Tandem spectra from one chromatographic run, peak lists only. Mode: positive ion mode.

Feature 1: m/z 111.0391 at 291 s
79.018 = 3
83.060 = 11
87.004 = 22
88.004 = 100
93.045 = 4
94.029 = 22
97.010 = 52

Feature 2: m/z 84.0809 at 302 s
82.615 = 2
84.045 = 100
84.056 = 13
84.081 = 47

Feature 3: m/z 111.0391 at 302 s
79.018 = 4
83.060 = 9
87.004 = 14
88.004 = 100
93.045 = 2
94.029 = 30
97.010 = 49
100.011 = 2
106.015 = 3

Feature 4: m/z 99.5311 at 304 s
81.045 = 42
81.070 = 30
82.029 = 29
82.065 = 100
83.013 = 36
83.086 = 46
88.004 = 34

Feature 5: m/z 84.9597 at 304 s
84.960 = 100
85.029 = 7
85.040 = 55
85.076 = 51

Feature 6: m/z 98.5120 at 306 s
81.045 = 8
82.065 = 7
87.004 = 100
90.948 = 9

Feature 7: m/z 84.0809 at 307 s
84.044 = 100
84.056 = 17
84.081 = 40

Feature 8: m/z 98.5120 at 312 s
81.045 = 13
82.029 = 14
87.004 = 100
90.948 = 21

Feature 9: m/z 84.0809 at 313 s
84.045 = 100
84.056 = 15
84.081 = 57

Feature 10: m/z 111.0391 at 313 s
83.060 = 15
87.004 = 12
88.004 = 100
94.029 = 32
97.009 = 45
99.048 = 4
101.053 = 3
102.902 = 2

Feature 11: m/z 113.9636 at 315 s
81.996 = 23
86.060 = 56
90.948 = 62
91.001 = 100
91.057 = 15
113.964 = 12

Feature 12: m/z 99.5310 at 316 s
81.045 = 63
81.070 = 71
82.029 = 71
82.065 = 100
83.086 = 70
88.004 = 57

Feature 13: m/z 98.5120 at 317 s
81.045 = 12
87.004 = 100
90.948 = 20
93.967 = 11

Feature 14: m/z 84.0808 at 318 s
75.712 = 4
81.761 = 4
84.081 = 100

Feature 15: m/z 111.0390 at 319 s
83.060 = 15
87.004 = 13
88.004 = 100
94.029 = 34
97.010 = 49

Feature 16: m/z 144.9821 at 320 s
81.014 = 4
90.020 = 2
100.112 = 16
103.955 = 13
121.966 = 100
144.982 = 6

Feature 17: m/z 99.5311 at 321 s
82.029 = 60
82.065 = 100
97.010 = 40

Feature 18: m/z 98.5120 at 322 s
81.045 = 42
81.070 = 12
87.004 = 100

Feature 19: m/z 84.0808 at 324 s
84.044 = 100
84.056 = 15
84.081 = 51

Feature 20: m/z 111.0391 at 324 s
79.018 = 4
83.061 = 14
84.045 = 3
87.004 = 16
88.004 = 100
93.045 = 3
94.029 = 25
97.010 = 43

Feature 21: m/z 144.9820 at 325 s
81.014 = 3
100.112 = 14
103.956 = 14
121.966 = 100
144.982 = 7

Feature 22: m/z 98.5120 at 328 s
81.045 = 25
87.004 = 100

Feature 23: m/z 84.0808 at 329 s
84.044 = 100
84.081 = 39

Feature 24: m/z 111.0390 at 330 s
82.042 = 2
82.052 = 2
83.049 = 3
83.060 = 23
87.004 = 6
88.004 = 100
93.045 = 5
94.029 = 25
97.009 = 60
106.014 = 2

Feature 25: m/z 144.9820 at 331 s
81.014 = 3
100.112 = 15
103.956 = 14
121.966 = 100
144.982 = 6

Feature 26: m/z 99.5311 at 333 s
76.069 = 43
76.899 = 50
81.045 = 77
82.029 = 87
82.065 = 100
83.013 = 77
83.086 = 70

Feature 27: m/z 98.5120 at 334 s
82.029 = 82
87.004 = 100
90.948 = 90

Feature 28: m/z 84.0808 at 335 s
84.044 = 100
84.056 = 17
84.081 = 44

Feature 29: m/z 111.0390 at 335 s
83.060 = 13
87.004 = 4
88.004 = 100
93.045 = 2
94.029 = 17
97.010 = 57
107.992 = 2

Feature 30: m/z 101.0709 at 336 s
101.035 = 23
101.071 = 100
101.079 = 13
101.108 = 6

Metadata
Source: Homo sapiens
MS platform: Q Exactive
Sample: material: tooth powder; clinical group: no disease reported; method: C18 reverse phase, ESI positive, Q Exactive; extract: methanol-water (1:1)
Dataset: phase2 1000 teeth
